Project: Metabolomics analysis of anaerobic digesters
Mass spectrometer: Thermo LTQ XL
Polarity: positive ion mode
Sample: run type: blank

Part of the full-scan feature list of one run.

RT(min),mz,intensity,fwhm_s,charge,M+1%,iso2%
1.15,233.078,2.0e4,37,-,-,-
1.15,112.050,5.5e3,51,-,-,-
1.16,60.044,3.0e5,8,-,-,-
1.16,173.078,1.7e4,25,-,-,-
1.16,81.044,8.0e3,12,-,-,-
1.18,286.099,8.6e3,21,-,-,-
1.18,123.940,8.4e3,19,-,-,-
1.18,354.285,6.6e3,6,-,-,-
1.18,56.049,5.5e3,8,-,-,-
1.20,88.075,2.8e5,16,-,-,-
1.20,268.103,1.9e4,90,-,-,-
1.20,286.120,1.7e4,15,-,-,-
1.20,286.106,1.6e4,15,-,-,-
1.20,364.091,8.1e3,29,-,-,-
1.21,164.110,3.1e5,10,1,5,-
1.21,151.096,1.1e5,16,-,-,-
1.26,82.052,9.0e3,8,-,-,-
1.27,60.044,3.4e5,8,1,1,-
1.27,104.992,3.8e4,7,-,-,-
1.27,65.019,8.6e3,38,-,-,-
1.27,152.099,7.1e3,7,-,-,-
1.27,79.029,5.2e3,9,-,-,-
1.29,553.208,1.2e4,30,-,-,-
1.29,165.113,1.0e4,10,-,-,-
1.29,371.298,8.1e3,36,-,-,-
1.30,168.122,4.4e4,21,-,-,-
1.30,182.948,2.1e4,8,-,-,-
1.30,193.143,7.4e3,23,-,-,-
1.32,139.914,1.3e4,20,-,-,-
1.32,239.106,5.6e3,12,-,-,-
1.34,83.060,3.4e4,24,-,-,-
1.34,198.922,1.2e4,24,-,-,-
1.34,200.023,5.6e3,11,-,-,-
1.35,212.149,2.0e4,32,-,-,-
1.38,227.127,6.3e3,30,-,-,-
1.40,195.122,1.5e5,33,1,7,-
1.40,286.107,1.6e4,15,-,-,-
1.41,286.101,7.6e3,9,-,-,-
1.41,286.128,6.9e3,15,-,-,-
1.44,83.060,3.2e4,7,-,-,-
1.44,120.966,1.4e4,5,-,-,-
1.44,165.113,1.1e4,4,-,-,-
1.48,415.324,9.7e3,21,-,-,-
1.49,64.016,5.5e3,7,-,-,-
1.51,711.070,5.6e3,23,-,-,-
1.52,88.075,2.9e5,11,-,-,-
1.52,325.072,1.7e4,14,-,-,-
1.52,96.921,1.3e4,111,-,-,-
1.54,268.097,1.2e4,22,-,-,-
1.55,165.113,1.2e4,10,-,-,-
1.57,391.284,8.5e3,18,-,-,-
1.57,95.024,6.2e3,60,-,-,-
1.57,251.185,5.5e3,15,-,-,-
1.58,348.036,5.0e3,8,-,-,-
1.60,89.079,6.0e3,35,-,-,-
1.60,172.133,5.0e3,30,-,-,-
1.68,60.044,3.5e5,10,-,-,-
1.68,88.075,2.6e5,7,-,-,-
1.76,286.120,1.8e4,23,-,-,-
1.76,60.045,8.1e3,7,-,-,-
1.76,81.044,8.0e3,18,-,-,-
1.79,256.175,1.1e4,26,-,-,-
1.79,277.104,7.5e3,39,-,-,-
1.80,164.110,2.4e5,16,-,-,-
1.80,104.992,2.0e4,8,-,-,-
1.80,325.072,1.8e4,13,-,-,-
1.80,105.042,1.3e4,9,-,-,-
1.80,96.922,1.2e4,12,-,-,-
1.80,95.060,5.9e3,33,-,-,-
1.80,136.061,5.2e3,49,-,-,-
1.82,326.067,1.5e4,25,-,-,-
1.82,82.052,5.1e3,15,-,-,-
1.83,166.974,1.3e4,9,-,-,-
1.85,590.425,9.6e3,22,-,-,-
1.85,377.326,5.6e3,20,-,-,-
1.85,239.106,5.5e3,27,-,-,-
1.87,239.149,2.0e4,42,-,-,-
1.87,118.086,1.4e4,12,-,-,-
1.87,212.149,5.6e3,20,-,-,-
1.88,114.091,1.7e4,53,-,-,-
1.88,81.044,6.8e3,12,-,-,-
1.93,88.075,2.9e5,5,-,-,-
1.94,325.073,1.8e4,14,-,-,-
1.94,326.067,1.8e4,16,-,-,-
1.94,435.250,5.7e3,67,-,-,-
1.96,151.096,2.0e4,36,-,-,-
1.96,83.060,1.8e4,16,-,-,-
1.96,120.966,5.9e3,7,-,-,-
2.01,124.086,1.3e4,38,-,-,-
2.01,286.106,1.2e4,20,-,-,-
2.01,136.061,5.5e3,31,-,-,-
2.01,540.446,5.4e3,23,-,-,-
2.02,482.404,1.3e4,30,-,-,-
2.02,81.044,8.7e3,7,-,-,-
2.02,114.893,8.3e3,15,-,-,-
2.02,227.128,6.4e3,20,-,-,-
2.04,289.113,8.1e3,15,-,-,-
2.04,88.076,5.0e3,13,-,-,-
2.05,325.073,1.5e4,8,-,-,-
2.05,256.175,9.9e3,14,-,-,-
